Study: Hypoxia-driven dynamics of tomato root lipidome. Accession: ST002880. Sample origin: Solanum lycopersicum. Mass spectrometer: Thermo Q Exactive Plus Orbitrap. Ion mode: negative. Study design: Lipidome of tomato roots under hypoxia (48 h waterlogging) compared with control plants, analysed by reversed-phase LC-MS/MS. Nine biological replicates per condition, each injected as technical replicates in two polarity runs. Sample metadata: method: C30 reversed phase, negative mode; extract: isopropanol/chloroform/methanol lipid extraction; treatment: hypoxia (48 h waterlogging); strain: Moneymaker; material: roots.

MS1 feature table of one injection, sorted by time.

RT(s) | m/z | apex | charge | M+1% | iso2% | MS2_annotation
734 | 745.503 | 3.6e6 | 1 | 47 | 12 |
734 | 100.932 | 6.1e5 | - | - | - |
736 | 132.922 | 8.7e5 | - | - | - |
736 | 782.638 | 6.6e5 | 1 | 45 | 11 |
741 | 132.922 | 9.2e5 | - | - | - |
741 | 840.577 | 1.1e6 | 1 | 49 | 15 |
745 | 814.561 | 2.6e6 | 1 | 47 | 13 | PC 35:3, C43H80NO8P [M+HCOO]-
745 | 847.535 | 3.2e6 | 1 | 48 | 14 | PI 35:2, C44H81O13P [M-H]-
747 | 132.922 | 1.0e6 | - | - | - |
748 | 700.493 | 7.6e5 | 1 | 49 | - | PE 33:2, C38H72NO8P [M-H]-
755 | 112.984 | 2.3e7 | 1 | 2 | - |
755 | 115.919 | 4.7e6 | - | - | - |
755 | 144.922 | 3.9e6 | - | - | - |
755 | 132.922 | 1.7e6 | - | - | - |
759 | 116.927 | 2.6e6 | - | - | - |
759 | 159.975 | 6.9e5 | - | - | - |
759 | 158.974 | 6.1e6 | - | - | - |
759 | 740.547 | 2.0e6 | 1 | 42 | 10 |
760 | 132.922 | 1.6e6 | - | - | - |
760 | 100.932 | 9.7e5 | - | - | - |
761 | 132.922 | 1.5e6 | - | - | - |
765 | 726.509 | 1.2e6 | 1 | 44 | - | C40H74NO8P [M-H]-
777 | 759.519 | 1.0e6 | 1 | 47 | 13 | PG 35:2, C41H77O10P [M-H]-
777 | 802.561 | 1.2e7 | 1 | 48 | 13 |
782 | 823.558 | 7.6e5 | 1 | 47 | 15 |
783 | 961.611 | 7.4e5 | 1 | 58 | 20 |
785 | 112.984 | 1.0e7 | - | - | - |
786 | 158.974 | 2.1e6 | - | - | - |
788 | 786.530 | 8.3e5 | 1 | 47 | 13 |
790 | 112.984 | 1.4e7 | - | - | - |
791 | 828.577 | 3.0e6 | 1 | 51 | - |
793 | 643.526 | 2.6e6 | 1 | 39 | 8 |
794 | 575.539 | 8.0e6 | 1 | 37 | 8 |
796 | 671.466 | 1.2e6 | 1 | 40 | 10 |
796 | 132.922 | 8.0e5 | - | - | - |
796 | 689.516 | 7.4e5 | 1 | 48 | 15 |
807 | 132.922 | 7.8e5 | - | - | - |
809 | 132.922 | 7.5e5 | - | - | - |
811 | 721.503 | 8.8e5 | 1 | 41 | 11 | PG 32:0, C38H75O10P [M-H]-
811 | 132.922 | 6.8e5 | - | - | - |
